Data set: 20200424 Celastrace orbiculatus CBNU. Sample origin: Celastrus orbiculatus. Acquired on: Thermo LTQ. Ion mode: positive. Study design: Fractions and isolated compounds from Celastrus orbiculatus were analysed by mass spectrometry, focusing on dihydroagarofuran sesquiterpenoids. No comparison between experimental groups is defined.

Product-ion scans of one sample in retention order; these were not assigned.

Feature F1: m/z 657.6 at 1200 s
639.7 [100]
621.5 [12]
613.8 [5]
603.4 [3]
595.4 [7]
585.0 [3]
565.3 [3]
533.5 [6]
513.7 [4]
449.4 [7]
443.5 [5]
429.7 [8]
425.4 [10]
405.5 [6]
395.2 [4]
369.5 [3]
361.5 [4]
345.5 [5]
323.2 [3]
265.2 [4]
249.2 [3]
201.1 [3]

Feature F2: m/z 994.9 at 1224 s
945.7 [6]
927.7 [86]
909.8 [69]
713.7 [55]
699.6 [5]
671.8 [6]
657.6 [100]
639.5 [98]
621.6 [35]
613.4 [4]
531.6 [9]
517.3 [6]
515.3 [7]
513.4 [7]
469.6 [7]
449.4 [42]
443.3 [5]
431.4 [12]
429.4 [9]
407.3 [4]
359.5 [5]
313.3 [7]

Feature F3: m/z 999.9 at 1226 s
982.9 [63]
981.9 [100]
968.7 [2]
967.7 [4]
957.0 [5]
956.0 [16]
949.9 [6]
907.1 [2]
753.8 [4]
729.6 [6]

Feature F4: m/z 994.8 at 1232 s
945.9 [8]
927.7 [79]
926.6 [4]
909.8 [71]
713.7 [54]
671.6 [5]
657.6 [100]
639.6 [78]
621.6 [45]
613.7 [5]
603.5 [5]
595.6 [6]
577.8 [7]
531.4 [9]
497.4 [5]
449.5 [50]
431.5 [5]
429.6 [5]
413.3 [4]
411.6 [5]
369.3 [7]
331.3 [7]

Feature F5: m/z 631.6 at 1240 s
613.5 [28]
571.6 [58]
375.4 [66]
358.3 [2]
355.3 [80]
345.1 [2]
331.2 [4]
315.4 [24]
313.4 [9]
297.3 [4]
273.4 [2]
259.2 [100]
257.3 [3]
241.2 [44]
239.3 [4]
231.3 [7]
213.3 [2]
199.2 [2]
185.1 [5]

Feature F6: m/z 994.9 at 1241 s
945.9 [8]
927.7 [87]
909.7 [42]
891.7 [10]
731.6 [9]
713.6 [39]
657.6 [100]
639.6 [80]
621.6 [20]
613.7 [4]
601.5 [4]
595.7 [5]
531.2 [5]
515.4 [9]
513.4 [6]
473.4 [4]
449.3 [37]
443.5 [4]
431.4 [5]
429.3 [5]
425.3 [7]
331.3 [3]

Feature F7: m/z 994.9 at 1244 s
945.7 [9]
927.7 [100]
909.8 [92]
891.8 [8]
731.7 [6]
713.6 [47]
657.5 [92]
639.5 [96]
621.7 [38]
603.6 [8]
595.4 [16]
531.4 [11]
497.4 [6]
449.4 [70]
431.3 [7]
425.4 [6]
417.4 [7]
405.4 [8]
389.6 [8]
331.5 [6]
313.4 [6]
303.4 [6]

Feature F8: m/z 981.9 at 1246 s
932.5 [6]
914.8 [100]
896.6 [77]
717.9 [6]
700.7 [31]
690.4 [6]
658.6 [62]
657.5 [35]
640.6 [60]
639.6 [37]
622.6 [48]
621.4 [9]
604.5 [12]
588.4 [10]
578.5 [6]
532.3 [16]
516.5 [9]
515.5 [7]
450.3 [21]
449.3 [21]
426.6 [7]
361.5 [14]

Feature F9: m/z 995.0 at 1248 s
945.7 [7]
927.7 [100]
909.7 [62]
891.7 [3]
713.7 [33]
671.6 [6]
657.6 [68]
639.5 [69]
621.6 [33]
613.6 [3]
595.5 [5]
577.6 [5]
515.3 [6]
513.5 [3]
449.3 [38]
443.4 [9]
431.4 [5]
429.4 [6]
389.2 [8]
349.1 [3]
347.3 [3]
331.3 [10]

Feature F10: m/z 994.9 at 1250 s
945.6 [5]
927.7 [92]
909.7 [63]
891.7 [6]
713.7 [51]
657.5 [100]
639.6 [79]
621.6 [52]
603.5 [8]
601.4 [5]
595.6 [7]
531.4 [9]
515.3 [9]
513.6 [7]
469.5 [4]
449.4 [60]
431.5 [5]
429.6 [6]
389.3 [6]
387.5 [4]
355.3 [6]
331.4 [6]

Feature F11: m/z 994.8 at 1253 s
945.6 [8]
927.7 [100]
909.8 [87]
739.7 [5]
713.6 [31]
657.5 [85]
639.6 [74]
621.6 [39]
603.7 [9]
601.5 [7]
595.7 [10]
585.6 [5]
533.4 [5]
531.5 [12]
515.3 [10]
513.4 [6]
449.3 [68]
443.2 [6]
431.6 [9]
413.6 [4]
371.2 [4]
331.3 [5]

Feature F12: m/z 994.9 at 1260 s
945.8 [9]
927.6 [97]
909.7 [53]
713.6 [38]
671.6 [6]
657.6 [99]
639.6 [100]
621.6 [54]
603.6 [10]
595.6 [7]
577.7 [8]
531.3 [10]
515.5 [6]
513.4 [13]
451.5 [10]
449.4 [42]
435.4 [6]
425.3 [5]
389.4 [5]
387.3 [10]
365.2 [5]
349.4 [5]

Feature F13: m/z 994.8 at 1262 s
945.8 [9]
927.8 [76]
927.2 [28]
909.8 [63]
713.7 [44]
671.7 [6]
657.5 [100]
639.5 [75]
621.6 [48]
603.5 [14]
595.7 [8]
577.7 [8]
533.4 [5]
531.3 [12]
513.4 [8]
497.4 [4]
495.4 [7]
449.3 [58]
429.3 [7]
413.4 [5]
387.4 [5]
313.3 [5]

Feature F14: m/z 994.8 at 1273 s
927.7 [86]
909.8 [63]
891.6 [8]
713.7 [55]
657.7 [100]
639.6 [75]
621.6 [52]
603.6 [17]
601.4 [5]
595.8 [5]
577.7 [7]
561.4 [8]
531.3 [5]
515.3 [18]
497.5 [9]
495.5 [7]
479.3 [5]
449.2 [61]
431.3 [17]
429.3 [11]
425.5 [13]
331.2 [9]

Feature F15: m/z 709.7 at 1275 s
650.6 [60]
649.6 [100]
642.6 [2]
641.7 [2]
639.6 [7]
624.6 [8]
623.6 [28]
432.4 [10]
431.4 [43]
345.4 [3]
334.4 [8]
333.3 [61]
315.3 [3]

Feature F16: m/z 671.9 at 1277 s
654.6 [7]
653.6 [47]
643.2 [4]
635.6 [3]
614.4 [3]
613.6 [5]
612.7 [10]
611.6 [100]
599.6 [11]
583.4 [5]
580.4 [5]
571.5 [8]
555.5 [4]
549.2 [3]
515.7 [4]
510.8 [3]
486.7 [3]
415.5 [32]
393.5 [12]
379.5 [4]
318.4 [6]
317.3 [17]

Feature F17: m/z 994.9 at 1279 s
945.8 [6]
927.7 [99]
909.8 [62]
891.8 [6]
713.6 [50]
671.6 [6]
657.6 [92]
639.5 [100]
621.7 [62]
601.6 [6]
595.6 [21]
533.7 [6]
531.3 [12]
515.7 [6]
497.4 [12]
451.4 [6]
449.4 [55]
443.5 [9]
431.6 [9]
429.5 [22]
389.5 [7]
330.9 [9]

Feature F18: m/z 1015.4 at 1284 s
998.0 [81]
996.9 [100]
983.9 [5]
982.9 [2]
972.0 [21]
970.8 [16]
965.9 [11]
964.9 [7]
953.9 [5]
953.1 [3]
947.7 [4]
815.3 [3]
769.6 [3]
730.8 [10]
729.8 [3]
448.2 [2]

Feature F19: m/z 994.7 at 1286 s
945.8 [6]
927.8 [62]
909.8 [87]
713.6 [56]
689.8 [4]
671.7 [4]
658.3 [3]
657.5 [81]
639.6 [100]
621.6 [37]
603.5 [11]
601.4 [5]
561.4 [4]
513.4 [3]
497.3 [4]
451.4 [4]
449.4 [61]
443.4 [7]
429.4 [5]
413.2 [6]
331.3 [6]
285.3 [6]

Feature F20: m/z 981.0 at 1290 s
937.7 [6]
913.7 [64]
895.7 [33]
739.4 [4]
711.6 [10]
699.6 [52]
685.7 [5]
657.6 [100]
653.7 [6]
639.6 [87]
623.2 [5]
621.5 [33]
603.5 [7]
547.5 [8]
533.5 [8]
531.5 [6]
449.3 [72]
443.6 [4]
431.4 [10]
429.4 [21]
407.5 [5]
347.2 [5]

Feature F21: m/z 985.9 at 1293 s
968.9 [47]
967.9 [100]
954.9 [4]
953.9 [2]
942.9 [8]
941.9 [14]
936.9 [2]
935.8 [4]
729.7 [3]

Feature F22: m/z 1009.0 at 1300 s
960.1 [7]
942.0 [36]
923.6 [72]
870.0 [7]
763.7 [6]
731.4 [8]
727.8 [21]
672.8 [6]
658.9 [6]
657.6 [100]
639.5 [47]
621.6 [27]
613.5 [14]
515.6 [6]
497.2 [8]
481.4 [7]
451.5 [18]
449.3 [41]
425.4 [7]
423.6 [6]
389.2 [7]
349.5 [7]

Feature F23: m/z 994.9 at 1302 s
945.8 [11]
927.7 [100]
909.8 [47]
891.5 [7]
873.6 [4]
713.6 [45]
659.1 [6]
657.6 [78]
639.6 [69]
621.5 [49]
603.4 [11]
533.4 [6]
493.6 [4]
467.3 [7]
451.6 [10]
449.4 [52]
443.4 [5]
431.6 [12]
429.3 [5]
425.6 [5]
413.5 [10]
387.6 [5]

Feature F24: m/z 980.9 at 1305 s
931.7 [16]
913.7 [90]
895.7 [40]
725.6 [9]
699.6 [56]
689.6 [6]
671.5 [7]
657.6 [71]
645.2 [5]
639.6 [100]
621.7 [31]
595.2 [8]
531.4 [7]
515.7 [14]
513.4 [8]
497.6 [5]
451.3 [6]
449.4 [38]
443.6 [10]
435.6 [8]
349.5 [6]
347.5 [5]

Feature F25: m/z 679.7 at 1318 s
620.7 [19]
619.7 [100]
598.6 [11]
597.7 [15]
401.4 [16]
399.3 [37]
377.4 [2]
303.3 [2]

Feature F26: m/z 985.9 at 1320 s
968.9 [64]
967.9 [100]
943.0 [13]
942.0 [19]
936.8 [4]
936.0 [3]
935.4 [4]
892.0 [4]
729.6 [7]

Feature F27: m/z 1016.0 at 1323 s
998.9 [21]
997.9 [100]
984.7 [3]
983.8 [14]
973.1 [20]
971.7 [17]
967.1 [4]
965.9 [14]
747.8 [3]
745.7 [11]
730.9 [4]
549.7 [3]
338.3 [4]

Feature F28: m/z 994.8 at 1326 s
951.9 [5]
945.6 [13]
927.7 [84]
909.7 [65]
731.8 [4]
713.7 [42]
689.7 [4]
657.6 [100]
643.5 [5]
639.6 [71]
621.7 [13]
595.8 [7]
565.8 [7]
533.6 [8]
531.6 [11]
513.7 [4]
489.4 [5]
449.3 [38]
429.4 [23]
389.4 [9]
377.1 [4]
313.4 [7]

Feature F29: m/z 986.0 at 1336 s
969.0 [51]
967.9 [100]
954.9 [3]
953.9 [4]
942.8 [8]
941.8 [14]
936.9 [3]
935.9 [7]
739.6 [2]
730.6 [3]
729.6 [5]
697.8 [3]

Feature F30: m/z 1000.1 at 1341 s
982.8 [65]
981.8 [100]
968.8 [2]
967.9 [4]
956.9 [9]
955.9 [13]
950.8 [3]
949.7 [3]
753.9 [3]
729.6 [7]
